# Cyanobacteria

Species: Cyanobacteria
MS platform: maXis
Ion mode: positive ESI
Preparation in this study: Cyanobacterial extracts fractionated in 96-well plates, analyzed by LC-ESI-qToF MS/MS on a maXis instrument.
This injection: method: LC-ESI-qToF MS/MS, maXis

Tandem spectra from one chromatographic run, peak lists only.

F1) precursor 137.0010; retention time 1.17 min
• [116.0043,100]
• [107.0004,97]
• [97.9938,23]
• [125.0086,20]
• [108.9948,15]
• [109.0094,15]
• [110.8981,10]
• [121.0359,9]
• [119.0174,9]
• [135.0506,8]
• [99.9819,8]
• [100.0038,8]
• [134.9766,8]
• [116.9328,7]
• [118.0136,7]
• [110.9673,7]
• [107.0853,7]
• [107.9870,5]

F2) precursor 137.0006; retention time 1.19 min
• [116.0049,100]
• [106.9995,51]
• [97.9945,31]
• [125.0108,16]
• [134.9419,13]
• [108.9948,10]
• [107.9911,7]
• [109.0093,6]
• [111.0386,6]
• [135.0546,6]
• [120.9768,6]
• [121.0359,5]
• [117.0038,5]
• [134.9737,5]
• [116.9327,5]
• [120.0656,5]
• [120.0395,5]
• [95.0528,5]
• [108.0141,4]
• [126.0062,4]

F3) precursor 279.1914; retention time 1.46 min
• [279.1939,100]
• [149.0327,12]
• [198.9564,12]
• [140.9757,12]
• [166.9995,11]
• [262.9507,11]
• [277.1379,10]
• [277.1809,10]
• [195.9750,10]
• [155.1096,10]
• [213.9373,10]
• [188.0217,9]
• [218.0755,9]
• [147.0107,9]
• [95.0822,9]
• [98.0570,9]
• [102.9977,9]
• [235.9083,9]
• [277.0252,9]
• [161.0830,9]
• [196.0391,8]
• [221.9992,8]
• [201.0478,8]
• [242.9733,8]
• [237.1143,8]
• [275.0907,8]
• [165.0453,8]
• [115.9579,7]
• [131.0676,7]
• [258.9478,7]
• [231.9297,7]
• [236.9397,7]
• [276.9190,5]

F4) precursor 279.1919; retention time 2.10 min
• [279.1922,100]
• [146.0081,10]
• [238.9099,9]
• [277.1873,9]
• [240.1174,9]
• [237.9419,8]
• [129.9871,8]
• [162.9420,8]
• [117.9162,8]
• [162.9827,8]
• [259.9184,7]
• [195.9131,7]
• [197.9745,7]
• [277.2398,7]
• [236.9788,7]
• [253.9474,7]
• [199.1271,7]
• [258.9694,7]
• [157.9429,6]
• [210.8928,6]
• [212.9180,6]
• [276.8753,6]
• [222.0074,6]
• [133.0709,6]
• [133.1008,6]
• [223.1447,6]
• [231.9351,6]
• [262.9374,6]
• [193.9069,5]
• [199.8383,5]
• [263.9086,5]
• [215.9433,5]
• [252.0085,5]
• [267.9404,5]

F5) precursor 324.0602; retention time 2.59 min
• [324.0599,100]
• [238.9656,12]
• [247.1354,11]
• [129.9873,9]
• [59.0441,9]
• [99.9959,9]
• [196.9398,9]
• [145.0095,8]
• [225.9425,8]
• [263.8805,8]
• [295.1407,8]
• [312.8792,8]
• [235.0985,8]
• [242.9232,8]
• [262.0601,7]
• [278.8962,7]
• [213.0693,7]
• [285.2776,7]
• [162.9727,7]
• [166.9683,7]
• [214.1019,7]
• [174.0317,7]
• [244.9687,7]
• [248.1661,7]
• [274.7568,7]
• [275.9226,7]
• [279.1256,7]
• [292.1836,7]
• [306.0447,7]
• [185.9393,7]
• [244.1003,7]
• [267.0455,7]
• [152.9405,6]
• [283.9983,6]
• [289.1691,6]
• [199.0234,6]

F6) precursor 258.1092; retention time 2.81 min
• [219.0983,100]
• [258.1095,64]
• [228.0641,15]
• [237.1082,11]
• [220.1002,9]
• [215.9873,8]
• [207.1774,8]
• [189.1610,7]
• [256.1342,7]
• [119.0928,6]
• [179.9707,6]
• [193.0820,6]
• [218.9312,6]
• [225.0548,6]
• [198.1587,6]
• [225.1085,6]
• [160.9513,6]
• [180.9923,6]
• [183.1058,6]
• [244.1252,5]
• [251.1093,5]
• [89.0668,5]
• [153.0562,5]
• [163.1429,5]
• [179.1068,5]
• [233.0764,5]
• [151.0046,5]
• [176.0910,5]
• [173.0406,5]
• [221.1011,5]
• [144.0834,5]
• [185.0393,5]
• [230.1193,5]
• [150.0741,5]
• [178.0668,5]
• [199.9736,5]

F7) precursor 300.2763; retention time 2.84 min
• [300.2763,100]
• [140.1418,12]
• [219.0957,11]
• [171.1241,7]
• [150.0907,7]
• [265.1465,6]
• [134.0670,5]
• [240.0897,5]
• [235.1703,5]
• [298.1265,5]
• [220.1017,5]
• [223.0734,5]
• [221.0968,5]
• [183.1542,4]
• [276.0183,4]
• [137.0610,4]
• [160.0485,4]
• [267.1266,4]
• [219.1343,4]
• [239.0823,4]
• [259.1040,4]
• [115.9726,4]
• [193.0514,4]
• [176.1199,4]
• [236.9390,4]
• [169.0733,4]
• [188.1549,4]
• [119.0818,4]
• [270.1179,4]
• [181.1181,4]
• [194.9059,4]
• [239.0546,4]
• [254.2032,4]
• [205.0433,3]
• [175.0413,3]
• [199.0794,3]

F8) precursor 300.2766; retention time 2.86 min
• [300.2761,100]
• [140.1423,12]
• [220.1013,8]
• [219.0945,7]
• [135.0803,5]
• [100.9999,5]
• [261.1065,4]
• [291.1324,4]
• [197.1224,4]
• [163.0729,4]
• [282.1808,4]
• [143.0837,4]
• [264.2290,3]
• [298.1452,3]
• [242.9907,3]
• [263.7353,3]
• [271.0865,3]
• [156.0945,3]
• [237.1426,3]
• [194.0756,3]
• [289.0746,3]
• [207.0800,3]
• [191.0953,3]
• [264.7339,3]
• [167.1071,3]
• [177.0215,3]
• [221.1004,3]
• [249.2386,3]
• [280.9133,3]
• [289.1446,3]
• [212.9292,3]
• [255.0951,3]
• [179.9557,3]
• [210.0896,3]
• [235.0703,3]
• [244.0872,3]

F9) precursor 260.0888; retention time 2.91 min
• [228.0619,100]
• [260.0885,98]
• [258.1075,40]
• [219.0992,35]
• [145.1028,16]
• [197.9828,15]
• [229.0673,13]
• [179.9601,13]
• [220.0999,12]
• [145.0620,12]
• [170.1162,12]
• [212.0853,12]
• [258.2825,12]
• [258.1392,11]
• [198.9305,11]
• [160.0589,11]
• [185.1257,11]
• [239.0761,11]
• [152.0285,10]
• [178.9442,9]
• [179.0800,9]
• [249.1008,9]
• [179.1093,9]
• [183.0491,9]
• [244.1677,9]
• [244.9341,9]
• [110.1009,8]
• [164.0615,8]
• [193.0873,8]
• [196.1360,8]
• [225.0456,8]
• [228.1405,8]
• [156.0376,8]
• [157.0237,8]
• [175.1492,8]
• [216.0924,8]

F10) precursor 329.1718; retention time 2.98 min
• [329.1706,100]
• [327.1550,37]
• [293.1693,4]
• [305.1171,3]
• [286.3168,3]
• [271.1638,2]
• [287.1189,2]
• [133.0616,2]
• [237.0460,2]
• [309.1614,2]
• [124.0453,2]
• [288.1205,2]
• [129.0244,2]
• [175.0765,2]
• [249.1101,2]
• [263.7539,2]
• [190.0679,2]
• [243.0499,2]
• [257.1288,2]
• [159.0829,2]
• [162.0285,2]
• [258.0795,2]
• [157.0635,2]
• [231.1353,2]
• [238.0184,2]
• [241.0159,2]
• [298.1122,2]
• [183.1378,2]
• [101.0013,2]
• [172.9303,2]
• [205.0374,2]
• [244.1496,2]
• [279.0985,2]
• [290.1080,2]

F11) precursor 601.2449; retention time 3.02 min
• [601.2464,100]
• [385.1440,35]
• [329.1642,17]
• [296.1455,16]
• [239.0852,15]
• [411.1606,14]
• [235.1012,13]
• [297.8512,12]
• [386.1535,12]
• [434.2136,12]
• [331.1167,11]
• [497.5207,11]
• [369.2227,11]
• [415.1909,11]
• [465.4598,11]
• [599.3072,11]
• [312.1678,11]
• [281.1239,11]
• [155.0766,10]
• [314.1898,10]
• [369.1577,10]
• [491.1836,10]
• [515.5320,10]
• [209.0095,10]
• [455.2026,10]
• [465.3825,10]
• [504.2625,10]
• [573.2969,10]
• [351.6754,10]
• [599.0325,10]
• [149.0905,10]
• [179.0533,10]
• [587.3162,10]
• [161.0561,9]
• [254.0539,9]
• [296.1864,9]

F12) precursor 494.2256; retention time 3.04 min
• [494.2270,100]
• [492.2155,20]
• [492.2574,14]
• [433.2682,14]
• [167.1145,13]
• [226.9483,12]
• [350.1577,12]
• [308.6715,12]
• [400.3684,12]
• [269.0587,12]
• [274.1067,11]
• [313.1813,11]
• [325.2178,10]
• [149.0914,10]
• [235.1376,10]
• [259.1421,10]
• [272.1265,10]
• [396.1660,10]
• [227.0803,10]
• [351.6640,10]
• [210.1532,9]
• [239.1405,9]
• [244.0904,9]
• [291.1394,9]
• [319.0947,9]
• [381.1190,9]
• [256.1263,9]
• [446.6900,9]
• [492.3441,9]
• [204.0783,9]
• [245.0896,9]
• [364.1762,9]
• [416.6803,9]
• [492.4236,9]
• [105.0680,8]
• [174.0235,8]
